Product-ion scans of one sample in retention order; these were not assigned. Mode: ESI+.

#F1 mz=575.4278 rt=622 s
82.9113|6
107.9360|7
147.0907|9
179.0862|7
200.9307|12
226.9342|7
239.0361|11
263.1441|6
302.8088|7
319.1408|8
333.1544|10
339.1444|7
339.1749|15
351.1676|52
352.1716|11
355.1847|9
389.3348|7
407.2093|8
463.2987|259
464.3020|74
465.3033|19
517.4272|6
572.4061|8
573.3004|6
573.3455|11
573.3960|16
573.4664|11
573.5153|14
575.4271|999

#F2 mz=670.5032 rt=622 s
158.9423|8
200.9326|8
334.1183|15
339.1771|8
355.2177|7
428.2291|7
432.9655|5
446.2427|80
447.2477|24
448.2572|6
558.3736|168
559.3801|57
560.3806|8
629.3708|8
630.3831|13
667.4045|6
667.4978|6
667.5742|6
670.5026|999

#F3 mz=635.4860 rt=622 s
105.0417|28
123.0868|27
184.9556|31
185.9671|25
229.0143|27
253.0907|26
301.0156|34
311.2897|34
353.2191|73
463.2922|32
575.4265|249
576.4270|134
633.1472|51
633.4547|48
633.4987|42
635.4866|999

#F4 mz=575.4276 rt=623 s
90.9427|10
333.1557|12
351.1696|53
352.1724|6
437.1873|7
463.3000|210
464.3047|76
465.3082|16
573.3738|5
573.4238|6
573.4815|5
575.4266|999

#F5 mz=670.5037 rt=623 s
158.9394|9
179.0452|14
181.0589|7
184.8676|7
193.0653|7
226.9330|11
237.0923|7
283.0923|6
311.1321|9
334.1205|15
369.1948|9
383.2062|8
428.2354|17
429.2342|6
446.2460|67
447.2468|23
501.2343|6
545.0320|13
558.3743|238
559.3804|77
560.3771|28
613.5573|7
615.4916|7
622.0248|9
662.0099|7
667.3637|8
667.4096|10
667.5131|32
668.4318|8
668.5155|10
670.5033|999

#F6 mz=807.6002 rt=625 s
179.0477|10
181.0607|10
184.8665|9
196.0541|16
210.1673|15
226.9310|11
341.1973|9
383.3515|10
403.2382|11
405.1872|10
411.2107|11
451.2217|10
527.3564|21
528.3532|11
610.5529|11
766.5572|9
789.5248|10
804.6505|10
805.5500|9
805.6895|11
807.5997|999

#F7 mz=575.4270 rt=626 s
90.9444|30
115.0455|30
179.0794|30
200.9329|51
226.9387|35
279.1086|33
339.1823|40
351.1707|64
438.1921|34
463.3008|306
464.3038|97
465.3029|42
515.3781|31
573.3257|47
573.4426|55
573.4943|94
575.4267|999

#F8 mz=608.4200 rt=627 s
90.9438|7
179.0443|9
200.9403|9
216.9049|9
226.9334|8
235.1171|11
275.1467|10
282.2654|9
296.3182|28
300.3099|7
309.3207|8
310.2921|10
340.3143|10
352.3873|13
357.1883|8
437.1841|8
565.5529|8
590.6470|8
605.3857|14
605.4237|13
606.3217|7
606.3887|10
606.6619|16
608.4205|999

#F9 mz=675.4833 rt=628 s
123.0877|21
207.1176|27
225.0558|21
331.1020|22
337.1171|20
339.1841|50
341.1963|25
347.1735|20
381.3419|23
563.3529|166
564.3557|65
565.3628|27
672.5430|23
673.5027|44
673.5482|68
675.4833|999

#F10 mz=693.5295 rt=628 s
226.9325|9
411.2669|31
651.4850|10
691.3007|6
691.4758|11
693.5297|999

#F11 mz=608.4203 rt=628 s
158.9384|21
185.0463|24
185.8668|21
209.0613|39
216.9066|24
253.0901|25
277.1243|26
282.2631|54
296.3207|88
299.2986|20
340.3130|23
352.3763|27
353.3823|22
356.3767|22
421.2159|22
466.1203|29
503.4060|25
521.2766|21
565.5522|23
605.2884|38
605.4048|58
606.4156|45
608.4185|999

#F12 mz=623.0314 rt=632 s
125.9630|40
290.9154|35
331.9419|71
351.9461|53
353.9448|38
393.9630|128
413.9686|111
415.9686|89
455.9837|99
457.9755|44
475.9894|133
477.9832|200
540.0035|706
541.0071|99
558.0170|274
559.0208|37
623.0321|999

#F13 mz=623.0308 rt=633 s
290.9116|53
309.9426|45
329.9469|47
331.9408|82
351.9522|68
353.9496|42
393.9633|214
395.9627|49
413.9697|132
415.9730|80
455.9828|194
457.9756|47
475.9905|249
477.9856|257
478.9762|41
540.0032|928
541.0077|109
558.0151|236
623.0318|999

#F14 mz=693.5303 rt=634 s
123.0134|21
158.9383|40
226.9339|48
339.1800|19
690.4998|27
691.4124|26
691.4642|66
691.5171|37
691.5648|25
693.5287|999

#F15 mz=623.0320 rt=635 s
269.9217|45
287.9385|39
289.9322|51
329.9470|51
331.9395|94
351.9518|70
353.9473|46
393.9631|175
395.9642|42
413.9708|116
415.9651|90
455.9822|172
475.9886|126
477.9857|317
478.9648|40
540.0036|720
541.0110|135
558.0172|321
602.0238|39
623.0327|999

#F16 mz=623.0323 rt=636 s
274.9177|43
289.9267|51
331.9415|88
351.9516|103
353.9495|59
373.9543|45
391.9694|54
393.9632|151
413.9709|136
415.9650|115
455.9827|183
457.9843|46
475.9877|217
477.9863|400
478.9810|40
540.0040|851
541.0067|81
558.0165|346
559.0177|52
623.0313|999

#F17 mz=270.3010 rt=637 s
100.0510|36
100.0834|41
184.1832|39
186.2012|408
187.2032|46
204.0421|33
226.2353|184
270.3014|999

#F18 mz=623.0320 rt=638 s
287.9324|37
289.9290|93
290.9128|41
291.9244|38
331.9438|104
351.9490|117
352.9346|39
353.9431|43
373.9473|43
391.9597|35
393.9603|146
395.9569|41
413.9705|125
415.9655|116
416.9576|44
455.9818|221
457.9762|57
475.9893|264
476.9907|37
477.9844|383
540.0021|888
541.0109|104
558.0151|271
559.0175|48
623.0316|999

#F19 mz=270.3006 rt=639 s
100.0438|31
172.0641|29
186.2009|396
187.2047|76
226.2355|147
227.2377|45
254.2335|32
270.2998|999

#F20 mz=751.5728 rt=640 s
226.9320|7
469.3102|24
470.3144|6
751.5726|999

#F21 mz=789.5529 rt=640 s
207.0835|22
217.0655|15
235.0779|21
243.0447|7
251.0760|10
261.0606|9
262.0627|7
279.0724|99
280.0765|19
281.0829|9
297.0850|73
298.0875|16
353.1530|9
354.1506|9
387.2416|7
393.1478|7
505.2806|14
506.2789|17
563.3668|7
565.3006|14
617.3992|50
618.4160|8
673.4648|19
674.4707|21
675.4810|10
677.4223|56
678.4248|21
679.4393|9
729.5326|61
730.5355|37
731.5341|12
786.0628|23
786.5919|138
787.0603|10
787.5908|95
789.5522|999

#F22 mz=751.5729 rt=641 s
226.9338|5
411.2634|5
469.3081|32
470.3103|6
751.5731|999

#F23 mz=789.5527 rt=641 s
90.9440|5
188.0599|6
189.0703|11
207.0838|19
217.0650|10
218.0722|8
226.9355|5
233.0582|6
235.0796|17
236.0848|7
243.0467|6
251.0754|13
261.0611|19
269.0899|6
279.0711|136
280.0774|15
297.0847|68
298.0884|8
311.2583|6
353.1535|23
383.3551|5
505.2739|19
617.4026|37
618.4082|13
673.4617|7
674.4570|9
675.4701|13
677.4238|33
678.4329|17
729.5298|102
730.5380|49
731.5404|11
786.0601|9
786.5857|144
787.5944|82
789.5524|999

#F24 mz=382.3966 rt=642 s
74.0246|31
80.9130|29
107.9358|30
170.0077|24
209.0609|33
216.9038|27
323.1398|36
339.1869|57
340.3887|28
341.2036|40
341.3835|24
382.3972|999

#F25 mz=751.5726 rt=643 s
469.3106|34
751.5730|999

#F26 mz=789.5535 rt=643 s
158.9391|7
189.0725|7
207.0813|10
216.9091|7
217.0720|11
224.1842|6
233.0671|22
235.0804|21
251.0736|18
252.0876|9
261.0602|17
279.0732|147
280.0769|7
297.0857|99
298.0821|7
299.0938|6
353.1508|12
354.1529|9
505.2681|12
506.2774|7
617.4001|33
618.4084|8
619.4006|7
673.4677|5
674.4642|25
675.4650|6
677.4226|42
678.4402|25
729.5289|96
730.5444|50
731.5451|12
785.5803|6
786.5914|115
787.5930|90
787.7435|7
789.5522|999

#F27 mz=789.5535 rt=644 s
187.0552|8
189.0725|27
205.0656|6
207.0834|23
217.0671|22
219.1241|6
226.9344|15
233.0633|34
234.0626|6
235.0801|32
236.0832|7
251.0736|34
261.0587|31
262.0651|12
279.0729|215
280.0752|36
297.0830|131
298.0855|20
317.1696|6
335.1320|6
353.1506|31
409.2134|6
505.2709|7
565.2697|7
617.4045|35
618.3979|15
674.4637|17
677.4253|53
678.4374|15
729.5359|83
729.6133|6
730.5274|28
731.5359|16
786.5886|109
787.5943|51
789.5527|999

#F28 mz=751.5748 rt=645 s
125.1015|31
147.0938|32
158.9376|32
166.0364|26
167.0108|27
226.9298|42
345.1979|28
357.2005|44
379.2044|30
383.3601|47
387.2377|29
430.2497|29
686.4590|30
748.5457|28
749.3983|31
749.5224|35
751.5724|999

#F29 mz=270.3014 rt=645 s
97.0705|36
142.1324|45
148.0592|25
184.1859|79
186.2000|274
226.2352|212
227.2339|39
230.1261|23
268.2503|36
270.3012|999

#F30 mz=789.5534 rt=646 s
123.0125|13
147.0520|15
177.0693|18
187.0500|17
215.0530|14
216.9019|12
217.0639|20
231.1978|12
233.0638|47
251.0789|30
252.0752|20
261.0614|43
262.0613|13
279.0728|288
280.0751|42
297.0860|154
298.0884|43
299.0924|14
307.1448|12
353.1460|36
354.1542|16
363.2119|16
505.2746|34
506.2789|14
617.4070|35
618.4100|22
674.4553|15
677.4297|39
729.5291|102
730.5316|47
731.5409|16
786.5825|38
787.4454|12
787.5498|23
787.6188|41
789.5552|999

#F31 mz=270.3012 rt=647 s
100.0446|31
102.0984|24
124.0603|26
148.0627|23
184.1838|40
186.2001|341
187.2027|53
201.1428|27
226.2355|149
227.2340|36
230.1198|36
231.1077|24
270.3007|999

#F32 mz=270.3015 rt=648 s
86.0643|38
102.0970|55
148.0588|23
149.0553|26
184.1847|40
186.2011|350
187.2022|43
204.0415|23
226.2351|111
227.2390|34
268.2499|49
270.3008|999

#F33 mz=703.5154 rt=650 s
147.0879|6
149.1093|7
158.9407|5
159.0929|6
161.1058|6
190.1020|6
210.1693|5
226.9310|9
245.0980|6
276.1499|7
286.1312|19
287.1360|6
304.1385|15
322.1544|14
323.1559|7
350.1490|9
355.0604|5
367.1230|7
399.1985|6
434.2813|24
461.2479|17
462.2819|16
479.2558|40
480.2665|13
551.3196|8
591.3849|129
592.3885|69
593.3902|11
594.3854|5
647.4381|10
648.4478|7
700.5374|7
701.5394|7
703.5143|999

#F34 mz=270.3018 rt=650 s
85.0676|28
100.0801|25
102.0967|59
158.1687|21
172.0575|30
184.1844|36
186.2016|323
187.2020|46
204.0461|25
213.1414|22
226.2348|113
268.2486|26
270.3011|999

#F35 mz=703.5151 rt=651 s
286.1283|8
304.1415|11
322.1564|6
367.1317|7
461.2498|11
479.2576|46
480.2656|12
591.3856|159
592.3904|68
593.3919|14
701.5199|5
703.5139|999

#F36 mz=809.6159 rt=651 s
97.0678|5
99.0499|5
158.9382|5
226.9364|15
335.1488|5
527.3521|15
805.6495|6
806.6956|11
807.3580|5
807.7161|8
809.6168|999

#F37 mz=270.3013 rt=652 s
83.0523|44
102.0962|35
114.0990|20
184.1837|54
186.1999|232
187.2069|88
226.2377|125
254.2316|26
270.3015|999

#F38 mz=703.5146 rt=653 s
226.9325|6
304.1412|8
322.1512|9
350.1513|17
434.2877|7
461.2473|7
462.2809|7
479.2574|40
480.2616|19
591.3870|167
592.3907|59
593.3937|16
703.5140|999

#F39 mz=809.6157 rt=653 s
527.3524|12
809.6160|999

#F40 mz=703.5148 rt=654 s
158.9400|6
226.9345|17
286.1294|5
434.2852|5
461.2458|9
479.2580|41
480.2565|17
495.2608|5
517.3091|5
535.3260|8
591.3859|169
592.3872|52
593.3965|11
647.4479|8
701.5544|12
703.5146|999

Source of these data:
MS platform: maXis
Method: C18 reverse phase, ESI positive, maXis
Run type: blank
Dataset: Sarcophyton coral samples from Palau
Repository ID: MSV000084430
